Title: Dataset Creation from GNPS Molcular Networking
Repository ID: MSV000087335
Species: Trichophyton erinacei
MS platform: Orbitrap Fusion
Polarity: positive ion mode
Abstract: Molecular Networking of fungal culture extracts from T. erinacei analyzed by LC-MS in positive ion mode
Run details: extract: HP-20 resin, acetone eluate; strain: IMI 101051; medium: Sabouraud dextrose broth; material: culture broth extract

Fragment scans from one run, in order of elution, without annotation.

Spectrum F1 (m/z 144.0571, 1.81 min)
strong (>30%): 97.0861
medium (5-30%): 83.9311 96.0741 114.1000 126.0921
weak (<5%): 70.0971 72.0371 107.9401 115.0911 127.1101

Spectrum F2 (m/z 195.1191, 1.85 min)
strong (>30%): 166.0751 167.0771
medium (5-30%): 98.1151 125.0441 168.1071
weak (<5%): 177.1021

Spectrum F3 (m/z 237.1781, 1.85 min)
strong (>30%): 194.1551
medium (5-30%): 195.0880 209.1661 220.1681
weak (<5%): 112.0590 140.1381 195.9321 210.1131

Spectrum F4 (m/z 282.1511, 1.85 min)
strong (>30%): 121.1031 264.0611
medium (5-30%): 122.0900 144.0751 150.0790 162.0281 236.1051 265.0861
weak (<5%): 91.0010 93.1081 97.0801 127.0331 138.1381 145.0561 151.0830 204.1140 222.1221 234.0821 246.0881 253.0661 254.0381 263.0161

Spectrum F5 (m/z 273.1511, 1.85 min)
strong (>30%): 228.1481
medium (5-30%): 110.0891 229.1020 255.0830 256.1341
weak (<5%): 138.1341 257.1000

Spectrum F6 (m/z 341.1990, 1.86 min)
strong (>30%): 196.1201 293.1571 323.1901
medium (5-30%): 150.1211 166.1291 167.1030 178.1141 213.0931 215.1731 244.1061 247.1501 267.1471 294.1131 295.1581 297.1750 305.1511 324.0951
weak (<5%): 111.0431 148.1571 176.1061 197.0971 219.1541 225.1641 226.0951 277.1591 296.1230 313.1471 322.2851

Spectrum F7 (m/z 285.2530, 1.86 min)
strong (>30%): 195.1571 229.1821 256.1981
medium (5-30%): 166.0901 181.1891 193.1460 213.2281 214.1190 230.2401 238.1500 257.1010 258.0561 267.0710 268.1391
weak (<5%): 152.1470 155.0440 165.1440 167.0640 170.9140 185.2020 196.1540 215.0350 224.9861 231.2260 239.0611 240.0130 241.9060 249.2100

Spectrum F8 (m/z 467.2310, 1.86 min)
strong (>30%): 419.2040 431.1850 449.1371
medium (5-30%): 259.1111 277.0981 352.1181 420.1931 432.2220 450.1301
weak (<5%): 260.0661 278.0941 295.1391 334.1721 403.0961 448.1520 450.8951

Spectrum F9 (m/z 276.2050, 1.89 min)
strong (>30%): 230.2011 248.1931 258.1251
medium (5-30%): 132.1411
weak (<5%): 144.1701 247.2351 259.0440

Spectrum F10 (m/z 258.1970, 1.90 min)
strong (>30%): 210.1090 212.1511
medium (5-30%): 97.0571 143.0591 164.0821 182.0981 202.0871 230.1051
weak (<5%): 86.0771 112.0390 154.0540 166.0470 168.0490 184.0901 194.0581 211.1291 213.1971 229.1191 240.1280

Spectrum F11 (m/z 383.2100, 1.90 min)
strong (>30%): 286.1641
medium (5-30%): 116.1431 171.0441 173.1231 211.1151 268.0710 287.1031 296.0960
weak (<5%): 142.0731 285.2430

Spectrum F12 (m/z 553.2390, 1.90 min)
strong (>30%): 383.1701
medium (5-30%): 286.1511 381.1441 384.1571 438.1931 456.1790
weak (<5%): 268.1651 382.2430 439.1850 440.1901 535.2271 536.1320

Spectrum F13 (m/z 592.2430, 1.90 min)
strong (>30%): 495.2271 535.2311 564.2441 574.2311 575.2541
medium (5-30%): 228.1591 268.0930 325.2020 337.1150 354.1141 364.1561 382.1480 383.0930 422.1681 438.1790 467.1790 477.2341 478.2590 479.2111 480.1501 489.1430 496.2191 536.3710 548.2750 563.3340 565.1711 576.0230
weak (<5%): 573.2811

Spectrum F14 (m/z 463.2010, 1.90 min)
strong (>30%): 406.2480 407.2030 435.2291
medium (5-30%): 220.0821 226.1441 238.1001 378.2171 436.2301
weak (<5%): 210.1701 366.0961 379.2200 408.1620 419.2411 445.1840

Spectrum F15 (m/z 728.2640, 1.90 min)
strong (>30%): 662.2731 692.2531
medium (5-30%): 414.2261 584.2941 663.2500 674.3121 675.2271 693.2620 710.3110 711.2491
weak (<5%): 286.0590 415.2451 548.1951 558.2500 560.1730 595.2690 613.1830 656.2530 665.2061 681.3190 693.9291 712.2601 719.1100 720.0630

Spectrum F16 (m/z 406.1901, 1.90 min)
strong (>30%): 378.1750
medium (5-30%): 238.1161 335.1301 379.1580
weak (<5%): 336.1431 388.1871

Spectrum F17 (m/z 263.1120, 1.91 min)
strong (>30%): 108.9521 138.1010 235.1261
medium (5-30%): 80.9730 111.0530 125.1311 139.0761 153.0321 166.0341 167.0971 179.1311 207.1421 218.1271 236.1591
weak (<5%): 96.9660 98.0560 110.1191 121.0331 139.9241 151.0350 154.0711 155.0951 177.1051 194.0050 195.0830 214.0000 221.1261 234.2731

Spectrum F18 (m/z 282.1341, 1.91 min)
strong (>30%): 121.0751 253.1131 263.0511 264.0641
medium (5-30%): 97.0561 122.0851 127.0860 144.0640 150.1371 155.0761 162.0791 234.1321 236.0991 237.0831 251.0521 252.0711 254.0810 255.0201 265.0261
weak (<5%): 93.0940 138.0791 139.0491 145.0521 167.0941 204.1251 222.1381 235.1581 238.1671

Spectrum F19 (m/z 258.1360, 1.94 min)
strong (>30%): 210.1061 212.1240
medium (5-30%): 97.0101 112.0461 143.0351 164.1661 182.1661 184.1211 202.0611 211.2271 230.1090
weak (<5%): 86.1001 153.9541 156.0691 166.0101 194.1661 209.1361 213.0791 231.1221 240.0810

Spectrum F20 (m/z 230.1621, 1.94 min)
strong (>30%): 86.1161 98.1071 152.0881 170.0971 194.1151 212.1421
medium (5-30%): 84.0391 84.9381 87.1120 88.0551 110.0751 122.1621 124.1590 126.0110 126.8630 128.0540 142.1080 148.1160 153.0811 155.9841 158.0251 166.1820 170.9991 174.1451 183.1441 195.0841 202.1331 213.0891

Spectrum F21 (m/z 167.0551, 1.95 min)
strong (>30%): 139.1121 149.0301
medium (5-30%): 68.0151 70.0441 111.1161 119.0381 121.0551 122.9781 124.1131 125.0910 136.9491 138.1010 148.1381 149.9511
weak (<5%): 97.9591 107.0391 110.0831 121.9550 131.0650 135.9490

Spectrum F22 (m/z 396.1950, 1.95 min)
strong (>30%): 211.1471 322.1790 348.2050 360.1981 377.1490 378.1431 379.0901
medium (5-30%): 186.1871 212.1211 251.1531 253.1280 256.0561 305.1400 306.1230 323.1281 331.1691 335.1220 336.1121 347.1320 349.1901 351.1631 352.1581 359.2361 361.1041 366.2361 368.1040 369.1731 380.0921

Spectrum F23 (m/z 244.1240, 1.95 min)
strong (>30%): 155.0071 169.1201
medium (5-30%): 127.0411 141.1871 187.0070 215.2171 226.1070 227.1001
weak (<5%): 70.0150 72.0270 86.0140 114.8710 127.9540 148.8770 156.1031 169.8710 172.9300 177.1160 198.0030 217.1850

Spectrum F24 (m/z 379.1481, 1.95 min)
strong (>30%): 331.1220 361.1360
medium (5-30%): 249.1890 332.0871 333.0920 348.0821 348.9510 351.0910 360.2180 362.1381
weak (<5%): 186.1360 190.9830 193.1731 215.1130 223.9651 242.8740 246.9870 274.2460 275.1571 281.2281 282.0430 290.2170 292.1001 303.0800 330.0370 335.9370 350.0170 352.0500

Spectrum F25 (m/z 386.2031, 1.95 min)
strong (>30%): 320.2271 350.2150 368.2111
medium (5-30%): 223.1691 242.2011 243.1101 321.2531 332.2310 338.1320 339.1130 351.1391 367.2561 369.0871
weak (<5%): 240.1960 241.0571 326.1660 333.2720 340.1811 356.0670 357.1020 358.2041 359.2821 370.0141

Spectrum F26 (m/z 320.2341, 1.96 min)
strong (>30%): 225.2271
medium (5-30%): 169.0551 197.1521 207.2641 226.1441 303.1161
weak (<5%): 112.9930 141.0581 152.1941 162.1351 208.2121 223.1021 235.0840 261.1230 304.0110

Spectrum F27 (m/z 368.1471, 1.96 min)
strong (>30%): 223.0991 320.2160 350.1721 351.1901
medium (5-30%): 192.1610 195.2350 220.9860 254.1520 282.2370 298.0871 308.3271 312.1750 321.0710 322.2061 323.0580 324.2831 332.2121 339.1671 349.2161
weak (<5%): 194.1290 236.8930 241.1620 244.1650 267.2570 273.9920 305.1000 333.1720 354.2110

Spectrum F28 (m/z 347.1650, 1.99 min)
strong (>30%): 281.1871 329.1580
medium (5-30%): 203.1850 311.1561 328.3321 330.1330
weak (<5%): 282.0391 287.1031 302.1001 304.1970 309.9821 318.1011

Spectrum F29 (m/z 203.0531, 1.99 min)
strong (>30%): 86.0761 132.0990 156.9501 174.0971 185.0371
medium (5-30%): 89.8830 96.8670 110.0640 113.0330 141.9370 159.1000 160.0931 161.0150 176.1020 185.9711 187.0810 198.2381

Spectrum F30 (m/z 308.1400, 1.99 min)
strong (>30%): 260.0700 262.0970
medium (5-30%): 97.0640 136.0191 138.1451 143.0200 144.0331 165.1741 184.0841 193.1550 195.1961 202.0950 214.0790 215.0411 218.1131 232.0810 232.9461 242.1371 243.0891 261.0521 263.0070 279.0911 280.1530 289.0421 290.0621 291.1411
weak (<5%): 244.0520 272.0480

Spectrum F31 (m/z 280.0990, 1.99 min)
strong (>30%): 136.0300 148.0351 160.0671 202.1371 262.0811
medium (5-30%): 119.0721 121.1101 138.1411 146.0741 150.0451 156.0590 161.1461 168.1591 172.0410 174.0860 176.1010 178.0361 179.9111 184.1431 211.0851 214.2561 220.0781 226.1441 233.0431 235.1490 244.0831 252.1551 263.0321

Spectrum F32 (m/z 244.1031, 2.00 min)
strong (>30%): 196.1010 198.1071
medium (5-30%): 97.0491 141.0671 143.0831 150.0710 168.1611 180.1160 197.0850 199.0831 215.0250 216.1151 217.1251 226.0671
weak (<5%): 72.0600 97.9990 112.0450 142.1231 144.1471 154.1001 169.0640 184.1411 195.2211 200.0910 201.0640 214.0890 225.1061 227.0310

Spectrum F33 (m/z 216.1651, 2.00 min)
strong (>30%): 71.9771 84.1071 198.0891
medium (5-30%): 84.9671 86.0951 97.0480 99.0360 111.1410 112.9500 120.1390 125.8941 126.9820 133.1060 134.1150 138.0871 139.0461 144.0810 152.1831 156.0410 168.0661 170.1101 171.0560 180.1541 187.0480 188.0771 189.0441 199.0050 199.9891

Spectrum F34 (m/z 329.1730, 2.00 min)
strong (>30%): 281.1431 311.1461
medium (5-30%): 185.0220 212.1320 240.0681 282.0700 283.1251 284.1430 293.0840 300.1051 301.1251 302.1320 310.1960 312.1380
weak (<5%): 195.1260 229.2391 239.1731 254.1081 255.9781 257.0751 258.1660 268.1281 269.0760 280.0981 285.1421 292.1111 298.0260 313.0141

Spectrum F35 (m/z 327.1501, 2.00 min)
strong (>30%): 309.1161 310.1180
medium (5-30%): 165.0630 182.0920 183.1321 195.1191 279.1281 280.1671 281.1530 281.9961 292.1251 297.0951 299.1121 300.0410 308.1980
weak (<5%): 148.1911 166.0711 194.1371 199.1261 238.1090 253.1571 263.0480 266.1901 268.0521 271.2141 283.0981 298.1370 311.0981

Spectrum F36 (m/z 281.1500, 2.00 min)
strong (>30%): 164.1141 168.0061 210.1521 235.1521
medium (5-30%): 96.0301 98.9650 122.0961 211.1281 236.0010 263.1011
weak (<5%): 81.0800 134.8910 136.1400 161.0601 165.0740 168.9180 180.1520 184.0521 213.0570 223.9580

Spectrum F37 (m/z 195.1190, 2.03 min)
strong (>30%): 166.1370 167.1030
medium (5-30%): 70.0441 97.0971 98.0381 125.0981 168.0551 177.1081
weak (<5%): 149.0980 176.1451

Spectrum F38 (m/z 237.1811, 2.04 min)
strong (>30%): 194.1021 209.1661
medium (5-30%): 112.1541 195.1051 220.1511
weak (<5%): 140.0341 166.1081 178.0541 188.1001 190.0610 210.1460 218.1450 219.1051

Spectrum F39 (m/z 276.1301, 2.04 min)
strong (>30%): 230.1801 248.1921 258.1701
medium (5-30%): 132.1011 144.1321 259.1150
weak (<5%): 86.0790 231.1150 247.1381

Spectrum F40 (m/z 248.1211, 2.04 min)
strong (>30%): 230.0621
medium (5-30%): 135.9770 150.0590 220.1330 231.1230
weak (<5%): 86.0860 127.0720 148.0960 202.1071 203.0881 206.0961

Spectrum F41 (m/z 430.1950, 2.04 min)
strong (>30%): 364.1530 394.1780 412.1801
medium (5-30%): 286.1571 315.1351 365.0751 376.1400 411.1451 413.1031
weak (<5%): 261.0710 297.1190 352.1490 356.1131 395.2191

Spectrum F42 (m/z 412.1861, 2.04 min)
strong (>30%): 364.2000 394.2121
medium (5-30%): 261.0450 297.1490 363.2721 365.2101 376.1851 393.2531 395.2111
weak (<5%): 269.1221 296.1871 299.1121 300.9971 352.1331 366.1060 377.1671

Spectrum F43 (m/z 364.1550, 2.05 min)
strong (>30%): 249.1361 251.0911
medium (5-30%): 221.1610 250.1121 252.0851 296.1571
weak (<5%): 164.1551 261.0741 262.1870 267.0800 297.0881

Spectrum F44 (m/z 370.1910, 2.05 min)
strong (>30%): 304.1460 334.1960 352.1741
medium (5-30%): 207.0991 226.1661 305.1581 335.1031 351.1901 353.1221
weak (<5%): 316.1040 322.1660 323.1561 325.0770 342.1171

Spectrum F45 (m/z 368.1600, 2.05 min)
strong (>30%): 350.1590 351.0951
medium (5-30%): 224.1071 225.0920 240.1580 242.0961 296.1190 302.0930 308.1171 309.1431 320.1631 321.1901 322.1360 323.1391 325.0570 332.2040 333.0190 338.0270 340.1750 341.0970
weak (<5%): 236.0590 241.0931 252.1311 254.1991 266.9651 294.0921 324.1181 339.0641

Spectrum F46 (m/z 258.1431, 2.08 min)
strong (>30%): 210.1621 212.1271
medium (5-30%): 86.0521 97.0721 112.1161 143.0421 164.0951 182.1310 184.0281 195.0651 209.2211 211.1311 230.1091
weak (<5%): 81.0291 138.0020 153.9611 156.0671 166.0080 168.1411 194.1761 202.0740 213.1071 231.1051 240.1501

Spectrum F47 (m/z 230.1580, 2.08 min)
strong (>30%): 86.0941 98.1181 170.1181 212.1271
medium (5-30%): 85.0230 88.0360 97.1341 99.0591 100.1021 110.1441 111.1200 115.1140 122.1360 127.0210 128.1220 138.1591 140.0491 152.1160 153.0410 156.0510 158.0911 181.9500 183.0010 194.0631 201.1230 202.0620 203.0840 212.9920

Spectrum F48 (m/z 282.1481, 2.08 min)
strong (>30%): 121.1091 162.0581 253.1021 264.0941
medium (5-30%): 122.0991 144.0841 150.1511 236.1021 251.0660 254.0821 263.1130 265.0351
weak (<5%): 91.0491 93.0850 97.0321 103.0890 126.9671 138.1551 151.1731 155.1451 163.0250 204.1300 222.0901 235.1511 238.1181 252.0331 255.0700 265.8550

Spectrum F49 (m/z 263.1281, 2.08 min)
strong (>30%): 109.0231 138.0461 235.2051
medium (5-30%): 111.0160 121.0731 125.0501 139.0060 151.0951 153.0371 154.9631 166.0261 167.0711 179.1151 207.1691 215.8681 218.1060 236.1741 245.2311
weak (<5%): 81.0461 97.0721 110.0611 144.1390 154.0380 193.0070 195.1491 217.2301 244.1331 246.1010

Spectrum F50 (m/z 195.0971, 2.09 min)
strong (>30%): 125.0941 153.0721 167.1091
medium (5-30%): 148.1181 163.0341 166.1331 176.0410 177.0941
weak (<5%): 124.1471 126.0691 139.1090 149.9990 150.9641 154.1491 168.1121

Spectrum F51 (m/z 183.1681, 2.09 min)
strong (>30%): 138.1611 155.1261
medium (5-30%): 70.0191 98.0330 127.0700 139.0461 141.0001 156.0560 164.9930 166.0871
weak (<5%): 71.0060 83.9360 86.1030 97.0430 110.0861 112.0941 126.1411 137.1131 140.0530
